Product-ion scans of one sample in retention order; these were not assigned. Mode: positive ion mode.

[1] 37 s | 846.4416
m/z (Th) & Int. \\
119.0860 & 13 \\
135.0807 & 4 \\
281.1392 & 10 \\
295.1180 & 3 \\
397.2016 & 3 \\
413.8847 & 1 \\
415.2113 & 100 \\
432.2380 & 41 \\
846.4423 & 15 \\

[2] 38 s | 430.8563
m/z (Th) & Int. \\
107.0929 & 1 \\
117.0700 & 2 \\
119.0860 & 31 \\
129.0536 & 10 \\
133.0640 & 100 \\
135.0806 & 3 \\
279.1242 & 21 \\
297.1335 & 73 \\
413.2023 & 3 \\
415.2187 & 23 \\

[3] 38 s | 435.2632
m/z (Th) & Int. \\
69.0346 & 1 \\
107.0848 & 2 \\
108.0879 & 2 \\
119.0853 & 26 \\
120.0886 & 23 \\
121.0919 & 6 \\
122.0950 & 1 \\
129.0542 & 1 \\
135.0794 & 9 \\
136.0837 & 9 \\
137.0858 & 4 \\
138.0892 & 1 \\
282.1444 & 2 \\
283.1447 & 4 \\
284.1479 & 5 \\
297.1256 & 1 \\
298.1249 & 1 \\
400.2103 & 2 \\
416.8872 & 1 \\
417.2153 & 4 \\
418.2204 & 100 \\

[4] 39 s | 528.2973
m/z (Th) & Int. \\
89.0599 & 1 \\
107.0863 & 1 \\
112.0991 & 1 \\
112.8970 & 1 \\
114.0893 & 1 \\
119.0843 & 36 \\
129.0558 & 2 \\
133.0848 & 3 \\
135.0796 & 12 \\
147.0601 & 1 \\
175.1308 & 1 \\
281.1396 & 11 \\
283.1725 & 5 \\
315.1742 & 1 \\
319.2060 & 1 \\
327.2060 & 6 \\
415.2123 & 100 \\
453.1606 & 9 \\
453.1780 & 1 \\
454.1656 & 5 \\
493.3689 & 3 \\
493.3919 & 4 \\
511.3824 & 2 \\
511.4023 & 1 \\
528.2996 & 33 \\

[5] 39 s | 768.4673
m/z (Th) & Int. \\
119.0865 & 2 \\
415.2137 & 10 \\
432.2358 & 6 \\
437.1925 & 2 \\
452.7224 & 1 \\
453.1664 & 75 \\
454.1707 & 100 \\

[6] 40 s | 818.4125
m/z (Th) & Int. \\
119.0853 & 11 \\
135.0813 & 3 \\
267.1207 & 1 \\
281.1385 & 5 \\
295.1185 & 1 \\
331.1323 & 1 \\
387.1842 & 24 \\
397.2000 & 1 \\
404.2116 & 11 \\
415.2119 & 100 \\
432.2380 & 53 \\
453.1723 & 1 \\
818.4143 & 20 \\

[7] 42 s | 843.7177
m/z (Th) & Int. \\
411.2482 & 1 \\
415.2086 & 15 \\
416.2167 & 8 \\
417.2235 & 2 \\
428.1509 & 4 \\
428.2853 & 3 \\
429.1467 & 3 \\
429.2063 & 5 \\
429.2456 & 11 \\
429.2901 & 5 \\
429.3004 & 3 \\
430.2181 & 2 \\
432.2409 & 4 \\
433.2547 & 1 \\
437.1932 & 8 \\
438.2048 & 6 \\
453.1683 & 100 \\
454.1649 & 12 \\
455.1646 & 14 \\
455.1905 & 2 \\
456.1703 & 25 \\
457.1759 & 19 \\
457.1964 & 1 \\
825.5169 & 2 \\

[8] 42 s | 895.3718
m/z (Th) & Int. \\
119.0865 & 2 \\
135.0827 & 1 \\
281.1419 & 1 \\
415.2079 & 8 \\
415.2222 & 2 \\
416.2151 & 7 \\
421.1520 & 2 \\
432.2366 & 1 \\
433.2468 & 2 \\
437.1980 & 3 \\
453.1668 & 95 \\
454.1611 & 4 \\
455.1717 & 4 \\
479.1663 & 3 \\
480.1708 & 2 \\
481.1624 & 100 \\
481.2095 & 5 \\
481.2329 & 1 \\
749.3757 & 1 \\
835.3545 & 10 \\
895.3771 & 29 \\

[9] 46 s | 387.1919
m/z (Th) & Int. \\
57.0726 & 1 \\
71.0519 & 1 \\
83.0507 & 5 \\
105.0708 & 2 \\
175.0155 & 44 \\
227.0477 & 4 \\
231.0776 & 6 \\
257.0582 & 2 \\
258.0623 & 3 \\
275.0678 & 10 \\
313.1187 & 10 \\
314.1232 & 28 \\
327.2243 & 1 \\
330.0743 & 1 \\
331.1310 & 100 \\
369.0212 & 1 \\
370.1858 & 45 \\
387.1929 & 88 \\

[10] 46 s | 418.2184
m/z (Th) & Int. \\
115.0585 & 2 \\
118.0742 & 2 \\
119.0861 & 66 \\
120.0888 & 57 \\
121.0922 & 20 \\
133.0657 & 15 \\
135.0816 & 11 \\
136.0835 & 9 \\
137.0873 & 5 \\
187.1115 & 2 \\
231.1019 & 3 \\
237.1680 & 3 \\
249.1139 & 9 \\
256.9679 & 2 \\
267.1205 & 9 \\
282.1370 & 5 \\
283.1497 & 4 \\
284.1477 & 5 \\
297.1178 & 3 \\
341.1787 & 10 \\
358.1768 & 3 \\
359.1890 & 3 \\
383.2469 & 8 \\
383.2734 & 2 \\
400.2168 & 3 \\
401.2032 & 4 \\
401.2542 & 4 \\
418.2218 & 100 \\

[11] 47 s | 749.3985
m/z (Th) & Int. \\
335.2038 & 3 \\
415.2122 & 1 \\
437.1888 & 3 \\
451.7182 & 1 \\
453.1675 & 100 \\
454.1716 & 6 \\
455.1691 & 18 \\
731.3918 & 2 \\
749.3929 & 23 \\

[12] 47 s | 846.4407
m/z (Th) & Int. \\
119.0858 & 10 \\
135.0801 & 3 \\
281.1389 & 7 \\
295.1182 & 2 \\
397.2018 & 2 \\
415.2113 & 100 \\
432.2384 & 25 \\
846.4421 & 10 \\

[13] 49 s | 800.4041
m/z (Th) & Int. \\
119.0856 & 10 \\
135.0806 & 2 \\
281.1391 & 6 \\
295.1208 & 1 \\
313.1201 & 13 \\
369.1822 & 62 \\
386.2094 & 28 \\
397.2016 & 2 \\
415.2124 & 100 \\
432.2385 & 29 \\
453.1660 & 6 \\
454.1718 & 6 \\
455.1649 & 2 \\
800.4130 & 24 \\

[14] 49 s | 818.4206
m/z (Th) & Int. \\
119.0853 & 4 \\
135.0795 & 1 \\
281.1400 & 3 \\
331.1307 & 12 \\
387.1931 & 100 \\
404.2184 & 27 \\
415.2122 & 42 \\
432.2392 & 13 \\
449.1532 & 4 \\
454.1655 & 1 \\
522.2407 & 2 \\
801.4056 & 3 \\
818.4227 & 25 \\

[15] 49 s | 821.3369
m/z (Th) & Int. \\
407.1389 & 14 \\
437.1939 & 5 \\
453.1680 & 100 \\
821.3450 & 13 \\

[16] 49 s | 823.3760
m/z (Th) & Int. \\
407.1334 & 2 \\
408.1467 & 1 \\
409.1740 & 24 \\
409.2416 & 1 \\
415.2093 & 1 \\
437.1944 & 100 \\
438.1987 & 1 \\
453.1695 & 13 \\
454.1716 & 9 \\
455.1688 & 22 \\
823.3815 & 47 \\

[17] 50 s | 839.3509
m/z (Th) & Int. \\
425.1484 & 48 \\
425.2320 & 1 \\
453.1679 & 100 \\
454.1725 & 2 \\
455.1710 & 3 \\
543.1615 & 2 \\
779.3872 & 2 \\
839.3519 & 23 \\

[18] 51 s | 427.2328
m/z (Th) & Int. \\
59.0622 & 27 \\
59.0829 & 1 \\
133.0913 & 1 \\
276.1295 & 1 \\
284.1783 & 5 \\
349.2039 & 5 \\
365.2055 & 3 \\
374.2812 & 2 \\
391.2227 & 2 \\
410.3189 & 13 \\
427.2364 & 100 \\

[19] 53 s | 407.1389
m/z (Th) & Int. \\
133.0650 & 2 \\
171.1180 & 1 \\
175.0106 & 1 \\
175.0216 & 1 \\
295.0201 & 1 \\
295.0322 & 2 \\
351.0972 & 12 \\
361.1867 & 4 \\
389.2784 & 2 \\
407.1367 & 100 \\

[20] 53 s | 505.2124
m/z (Th) & Int. \\
88.1141 & 2 \\
119.0858 & 3 \\
147.1141 & 1 \\
239.0495 & 2 \\
254.9829 & 2 \\
325.1977 & 2 \\
337.0240 & 47 \\
341.1732 & 7 \\
359.1914 & 1 \\
383.1985 & 1 \\
393.0864 & 100 \\
416.2220 & 3 \\
423.1583 & 3 \\
423.1670 & 1 \\
425.3764 & 3 \\
449.1488 & 95 \\
488.2679 & 8 \\
488.3013 & 1 \\
505.2179 & 17 \\

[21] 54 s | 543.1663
m/z (Th) & Int. \\
184.0728 & 5 \\
185.0747 & 2 \\
337.0214 & 1 \\
413.0579 & 1 \\
414.0588 & 2 \\
437.1884 & 2 \\
437.2121 & 1 \\
469.1111 & 3 \\
470.1207 & 11 \\
483.1718 & 3 \\
487.1031 & 62 \\
490.1306 & 1 \\
525.1747 & 1 \\
525.3137 & 1 \\
525.3364 & 1 \\
526.1832 & 22 \\
526.3940 & 2 \\
543.1661 & 100 \\

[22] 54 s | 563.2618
m/z (Th) & Int. \\
59.0627 & 16 \\
119.0844 & 1 \\
148.1198 & 1 \\
441.1564 & 1 \\
459.1820 & 3 \\
503.1754 & 1 \\
503.2245 & 2 \\
507.2137 & 1 \\
527.0859 & 1 \\
545.3489 & 1 \\
561.4805 & 1 \\
563.2647 & 100 \\

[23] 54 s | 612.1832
m/z (Th) & Int. \\
88.1147 & 1 \\
117.0113 & 6 \\
230.2465 & 1 \\
357.0753 & 1 \\
369.1768 & 2 \\
393.0747 & 3 \\
407.0063 & 1 \\
509.0927 & 7 \\
539.1010 & 14 \\
552.1404 & 7 \\
565.1514 & 27 \\
595.1618 & 100 \\
595.2335 & 2 \\
612.1893 & 55 \\

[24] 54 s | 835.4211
m/z (Th) & Int. \\
287.1467 & 3 \\
385.1889 & 1 \\
420.2272 & 1 \\
421.1517 & 2 \\
421.1686 & 3 \\
421.2173 & 100 \\
423.1622 & 2 \\
435.1562 & 1 \\
437.1919 & 70 \\
438.2050 & 1 \\
439.2185 & 2 \\
439.2415 & 3 \\
453.1646 & 9 \\
773.3822 & 1 \\
775.3472 & 2 \\
775.3893 & 2 \\
775.4199 & 2 \\
835.4208 & 57 \\

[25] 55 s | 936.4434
m/z (Th) & Int. \\
119.0851 & 8 \\
135.0793 & 1 \\
281.1371 & 7 \\
295.1245 & 2 \\
393.0860 & 6 \\
397.2058 & 2 \\
415.2110 & 100 \\
432.2390 & 26 \\
449.1476 & 61 \\
453.1664 & 2 \\
466.1683 & 1 \\
505.2134 & 7 \\
522.2368 & 23 \\
616.1709 & 1 \\
863.3362 & 2 \\
919.4160 & 3 \\
919.4538 & 2 \\
936.4408 & 49 \\

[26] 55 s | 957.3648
m/z (Th) & Int. \\
415.2094 & 2 \\
453.1662 & 100 \\
487.1037 & 3 \\
543.1682 & 13 \\
543.1989 & 1 \\
957.3720 & 25 \\

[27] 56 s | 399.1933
m/z (Th) & Int. \\
83.0496 & 4 \\
119.0860 & 10 \\
120.0851 & 2 \\
128.0613 & 2 \\
129.0707 & 3 \\
175.0128 & 3 \\
199.0754 & 1 \\
227.0452 & 10 \\
235.1450 & 2 \\
256.9643 & 1 \\
257.0559 & 2 \\
283.1099 & 5 \\
287.0688 & 16 \\
299.1584 & 2 \\
321.2064 & 2 \\
338.9715 & 7 \\
339.2198 & 1 \\
343.1295 & 100 \\
356.9847 & 2 \\
381.1729 & 1 \\
399.1937 & 83 \\

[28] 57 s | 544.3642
m/z (Th) & Int. \\
86.0923 & 3 \\
88.0780 & 3 \\
88.1127 & 32 \\
104.1100 & 2 \\
119.0860 & 3 \\
129.0588 & 2 \\
135.0746 & 2 \\
184.0714 & 30 \\
185.0729 & 7 \\
185.0847 & 5 \\
186.0758 & 8 \\
338.0256 & 3 \\
414.0565 & 5 \\
457.2737 & 5 \\
470.1188 & 7 \\
470.1372 & 4 \\
471.1261 & 22 \\
484.1713 & 5 \\
487.1044 & 27 \\
488.1103 & 100 \\
509.2530 & 2 \\
526.3259 & 6 \\
526.3384 & 3 \\
527.1850 & 31 \\
527.2578 & 2 \\

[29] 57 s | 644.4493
m/z (Th) & Int. \\
133.0861 & 2 \\
140.0667 & 2 \\
230.2477 & 100 \\
231.1629 & 1 \\
285.2449 & 1 \\
343.1816 & 1 \\
365.1337 & 1 \\
415.2545 & 2 \\
582.2818 & 2 \\
644.4540 & 34 \\

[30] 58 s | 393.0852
m/z (Th) & Int. \\
55.0591 & 1 \\
83.0508 & 2 \\
129.0659 & 1 \\
131.0844 & 1 \\
141.0704 & 2 \\
149.0237 & 2 \\
150.0259 & 1 \\
151.0137 & 1 \\
151.0268 & 1 \\
159.0790 & 1 \\
163.0124 & 2 \\
167.0335 & 1 \\
175.0155 & 2 \\
195.1254 & 2 \\
227.0426 & 1 \\
236.9802 & 1 \\
239.0500 & 1 \\
254.9843 & 1 \\
260.9926 & 1 \\
261.1565 & 1 \\
307.0162 & 1 \\
337.0224 & 52 \\
375.2598 & 1 \\
393.0861 & 100 \\

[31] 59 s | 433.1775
m/z (Th) & Int. \\
107.0858 & 3 \\
108.0902 & 1 \\
119.0860 & 34 \\
120.0897 & 18 \\
129.0559 & 2 \\
133.0650 & 7 \\
134.0679 & 3 \\
135.0805 & 14 \\
136.0844 & 7 \\
147.0655 & 1 \\
281.1379 & 7 \\
282.1415 & 15 \\
296.1179 & 1 \\
392.1694 & 2 \\
398.2051 & 1 \\
415.2136 & 2 \\
416.2156 & 100 \\

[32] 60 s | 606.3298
m/z (Th) & Int. \\
88.1165 & 1 \\
100.1106 & 1 \\
102.1281 & 31 \\
104.1165 & 1 \\
277.2535 & 3 \\
313.1193 & 1 \\
313.1393 & 1 \\
318.9514 & 1 \\
377.0947 & 1 \\
451.1640 & 1 \\
508.1460 & 1 \\
509.4003 & 2 \\
519.3293 & 2 \\
526.4227 & 3 \\
544.1858 & 2 \\
550.2722 & 1 \\
571.2556 & 11 \\
589.2859 & 7 \\
589.3689 & 1 \\
606.3298 & 100 \\

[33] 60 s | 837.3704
m/z (Th) & Int. \\
184.0752 & 1 \\
415.2136 & 3 \\
422.2088 & 4 \\
422.2385 & 1 \\
423.1573 & 42 \\
423.1968 & 1 \\
437.1903 & 5 \\
438.1942 & 2 \\
439.1802 & 2 \\
449.1652 & 1 \\
450.1513 & 2 \\
451.1490 & 4 \\
452.1637 & 2 \\
453.1675 & 69 \\
454.1826 & 2 \\
455.1689 & 2 \\
455.1876 & 3 \\
495.2139 & 100 \\
525.2267 & 2 \\
777.3859 & 2 \\

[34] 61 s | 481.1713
m/z (Th) & Int. \\
83.0525 & 8 \\
165.0397 & 8 \\
181.0242 & 12 \\
184.0744 & 40 \\
185.0792 & 13 \\
187.1173 & 9 \\
195.0444 & 19 \\
256.9698 & 16 \\
257.0015 & 12 \\
313.1230 & 13 \\
338.9550 & 11 \\
341.1790 & 10 \\
343.1923 & 26 \\
359.1863 & 7 \\
361.1906 & 6 \\
361.2156 & 10 \\
369.0476 & 11 \\
372.0891 & 10 \\
420.9919 & 9 \\
421.1458 & 34 \\
421.1730 & 19 \\
421.2194 & 80 \\
425.1133 & 100 \\
425.7457 & 7 \\
439.2290 & 7 \\
463.3429 & 6 \\
464.1337 & 17 \\
464.1617 & 10 \\

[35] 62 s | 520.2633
m/z (Th) & Int. \\
184.0744 & 2 \\
185.0786 & 1 \\
186.0791 & 2 \\
217.0983 & 7 \\
297.1240 & 2 \\
353.1895 & 4 \\
391.0866 & 1 \\
417.2184 & 1 \\
447.1686 & 11 \\
502.3184 & 2 \\
503.2303 & 100 \\
520.2568 & 11 \\

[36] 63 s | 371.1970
m/z (Th) & Int. \\
57.0716 & 3 \\
59.0627 & 88 \\
85.0685 & 2 \\
119.0841 & 8 \\
133.0647 & 4 \\
133.1013 & 3 \\
145.0998 & 5 \\
147.0771 & 3 \\
157.1014 & 18 \\
159.1146 & 2 \\
175.0157 & 31 \\
185.1349 & 21 \\
203.1433 & 3 \\
221.1516 & 7 \\
223.0931 & 3 \\
231.0822 & 9 \\
259.0705 & 6 \\
268.2642 & 46 \\
268.9963 & 4 \\
315.1325 & 66 \\
328.9892 & 2 \\
353.1860 & 16 \\
353.2454 & 6 \\
353.3305 & 2 \\
354.1756 & 9 \\
354.2318 & 4 \\
354.3288 & 5 \\
371.1976 & 100 \\

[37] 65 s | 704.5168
m/z (Th) & Int. \\
89.0668 & 5 \\
133.0875 & 33 \\
163.0743 & 9 \\
184.0692 & 16 \\
184.0746 & 24 \\
221.1367 & 31 \\
318.2951 & 25 \\
335.1282 & 23 \\
336.1301 & 80 \\
336.2671 & 6 \\
391.1573 & 14 \\
391.1929 & 21 \\
392.1859 & 59 \\
397.2028 & 23 \\
547.2149 & 24 \\
553.1406 & 8 \\
660.1677 & 62 \\
668.2845 & 27 \\
687.2823 & 91 \\
687.4948 & 100 \\

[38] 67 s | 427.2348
m/z (Th) & Int. \\
59.0627 & 30 \\
88.1108 & 2 \\
88.1244 & 2 \\
89.1162 & 1 \\
101.0589 & 1 \\
119.0843 & 4 \\
220.0421 & 3 \\
279.1260 & 1 \\
335.1709 & 1 \\
367.2430 & 1 \\
427.2353 & 100 \\

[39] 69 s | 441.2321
m/z (Th) & Int. \\
59.0606 & 7 \\
59.0681 & 3 \\
102.1303 & 2 \\
119.0826 & 20 \\
119.0915 & 11 \\
133.0886 & 9 \\
145.1156 & 6 \\
161.1418 & 13 \\
177.1121 & 7 \\
184.0724 & 3 \\
214.9568 & 15 \\
276.9885 & 2 \\
284.1808 & 19 \\
321.1249 & 2 \\
322.9979 & 4 \\
380.9506 & 2 \\
381.1145 & 5 \\
423.2733 & 5 \\
423.3357 & 8 \\
424.2567 & 8 \\
424.3375 & 25 \\
441.2385 & 100 \\

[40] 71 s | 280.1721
m/z (Th) & Int. \\
57.0726 & 4 \\
58.0749 & 1 \\
65.0404 & 1 \\
98.9750 & 10 \\
99.9795 & 2 \\
121.0270 & 5 \\
122.0314 & 4 \\
149.0227 & 87 \\
150.0264 & 100 \\
158.9963 & 5 \\
159.0321 & 2 \\
159.9993 & 3 \\
160.0344 & 2 \\
167.0315 & 1 \\
168.0319 & 1 \\
177.0105 & 1 \\
178.0139 & 2 \\
201.0460 & 2 \\
202.0514 & 3 \\
205.0849 & 4 \\
206.0885 & 12 \\
220.0594 & 2 \\
224.0936 & 1 \\
263.1997 & 1 \\

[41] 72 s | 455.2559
m/z (Th) & Int. \\
59.0620 & 64 \\
91.0519 & 1 \\
119.0856 & 2 \\
149.0147 & 3 \\
395.2433 & 5 \\
414.2633 & 5 \\
455.2568 & 100 \\

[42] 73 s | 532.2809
m/z (Th) & Int. \\
89.0597 & 1 \\
104.1077 & 4 \\
133.0854 & 1 \\
162.9541 & 1 \\
177.1125 & 1 \\
184.0729 & 2 \\
221.1395 & 1 \\
233.1954 & 1 \\
236.9888 & 1 \\
277.2146 & 1 \\
321.2432 & 1 \\
403.2334 & 2 \\
429.1672 & 1 \\
459.1693 & 1 \\
473.2061 & 21 \\
514.3373 & 1 \\
515.2308 & 1 \\
515.3592 & 7 \\
532.2776 & 100 \\

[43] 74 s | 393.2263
m/z (Th) & Int. \\
98.9786 & 17 \\
115.0765 & 6 \\
149.0246 & 100 \\
150.0286 & 51 \\
254.9722 & 9 \\
337.0325 & 92 \\

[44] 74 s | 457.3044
m/z (Th) & Int. \\
59.0627 & 11 \\
59.0710 & 5 \\
119.0858 & 6 \\
139.1117 & 2 \\
161.1339 & 23 \\
337.2052 & 48 \\
355.2153 & 45 \\
397.3398 & 3 \\
440.2609 & 36 \\
457.3043 & 100 \\

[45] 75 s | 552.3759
m/z (Th) & Int. \\
104.1087 & 14 \\
125.0001 & 2 \\
184.0725 & 19 \\
240.1046 & 3 \\
274.2735 & 4 \\
311.2448 & 1 \\
311.2606 & 2 \\
343.1969 & 6 \\
456.1853 & 2 \\
476.3093 & 3 \\
476.3281 & 2 \\
480.1785 & 2 \\
480.2032 & 2 \\
492.2898 & 2 \\
493.2813 & 7 \\
494.3248 & 100 \\
502.1187 & 2 \\
502.3411 & 5 \\
503.3236 & 7 \\
522.7824 & 2 \\
526.3090 & 2 \\
527.3326 & 3 \\
535.2115 & 2 \\
535.2507 & 3 \\
535.3486 & 1 \\
544.3303 & 2 \\
545.3416 & 1 \\
552.3830 & 7 \\

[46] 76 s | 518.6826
m/z (Th) & Int. \\
86.0992 & 7 \\
93.0685 & 6 \\
104.1068 & 27 \\
105.1078 & 4 \\
119.0873 & 18 \\
134.0950 & 5 \\
184.0754 & 100 \\
354.1974 & 4 \\
415.1986 & 8 \\
415.2112 & 52 \\
421.3557 & 4 \\
427.2033 & 17 \\
438.3814 & 29 \\
458.2324 & 13 \\
459.2427 & 32 \\
459.2934 & 13 \\
494.3123 & 13 \\
494.3288 & 11 \\
494.3451 & 9 \\
500.3082 & 63 \\
501.2491 & 13 \\
501.3012 & 9 \\
501.3249 & 4 \\
502.3256 & 23 \\
516.3192 & 14 \\

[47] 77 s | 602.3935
m/z (Th) & Int. \\
104.1073 & 3 \\
184.0719 & 14 \\
526.3310 & 5 \\
544.3392 & 100 \\
602.3932 & 7 \\

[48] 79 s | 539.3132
m/z (Th) & Int. \\
86.0979 & 2 \\
104.1074 & 9 \\
125.0035 & 1 \\
136.9320 & 1 \\
162.9435 & 1 \\
181.0304 & 1 \\
184.0733 & 2 \\
240.0993 & 1 \\
319.1949 & 5 \\
337.2038 & 1 \\
337.2751 & 4 \\
346.9522 & 1 \\
399.1778 & 1 \\
439.1917 & 2 \\
443.2478 & 1 \\
455.1879 & 7 \\
473.1955 & 1 \\
499.2119 & 1 \\
502.2619 & 4 \\
502.2854 & 1 \\
502.3275 & 11 \\
509.7786 & 6 \\
520.3444 & 2 \\
537.5689 & 1 \\
537.5955 & 1 \\
539.3130 & 100 \\

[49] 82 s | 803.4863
m/z (Th) & Int. \\
104.1084 & 5 \\
184.0729 & 7 \\
483.2454 & 6 \\
483.2659 & 1 \\
484.2499 & 2 \\
502.3321 & 3 \\
507.2462 & 4 \\
520.3406 & 33 \\
521.3419 & 7 \\
526.3294 & 1 \\
539.3182 & 1 \\
542.3198 & 29 \\
542.3821 & 1 \\
543.3235 & 13 \\
544.3381 & 15 \\
545.3400 & 7 \\
558.3424 & 1 \\
559.3006 & 2 \\
566.3235 & 17 \\
567.3189 & 8 \\
567.3487 & 2 \\
622.2531 & 1 \\
638.1877 & 1 \\
741.2610 & 1 \\
743.2828 & 1 \\
743.4251 & 1 \\
785.4455 & 2 \\
803.4933 & 100 \\

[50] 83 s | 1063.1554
m/z (Th) & Int. \\
104.1075 & 1 \\
184.0722 & 2 \\
483.2479 & 1 \\
484.2526 & 1 \\
502.3272 & 1 \\
520.3398 & 14 \\
521.3437 & 1 \\
526.3290 & 1 \\
534.3556 & 1 \\
542.3207 & 3 \\
543.3216 & 2 \\
544.3384 & 15 \\
558.3566 & 1 \\
623.4405 & 1 \\
647.4533 & 1 \\
803.5007 & 1 \\
958.5333 & 1 \\
1039.6652 & 1 \\
1039.6938 & 1 \\
1040.6786 & 2 \\
1059.7441 & 1 \\
1060.2531 & 1 \\
1061.6519 & 2 \\
1063.1589 & 100 \\

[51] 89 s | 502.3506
m/z (Th) & Int. \\
71.0870 & 1 \\
86.0981 & 1 \\
89.0595 & 1 \\
104.1079 & 1 \\
121.0638 & 1 \\
131.0080 & 1 \\
133.0848 & 1 \\
165.0900 & 1 \\
177.1145 & 1 \\
209.1201 & 1 \\
247.2038 & 1 \\
263.2545 & 1 \\
291.2327 & 2 \\
313.2744 & 16 \\
319.2802 & 4 \\
359.2066 & 5 \\
361.2721 & 2 \\
441.8542 & 1 \\
443.2749 & 26 \\
484.2791 & 2 \\
485.3022 & 1 \\
485.3458 & 12 \\
502.3487 & 100 \\

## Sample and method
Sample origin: Rattus norvegicus
Study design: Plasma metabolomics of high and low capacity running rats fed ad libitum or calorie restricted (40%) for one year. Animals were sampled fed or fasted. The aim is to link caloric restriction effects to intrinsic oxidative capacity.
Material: plasma
Method: reversed phase LC-QTOF
Genotype: high capacity runner
Treatment: ad libitum feeding
Feeding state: Fed
Time: 52 weeks of diet
Project: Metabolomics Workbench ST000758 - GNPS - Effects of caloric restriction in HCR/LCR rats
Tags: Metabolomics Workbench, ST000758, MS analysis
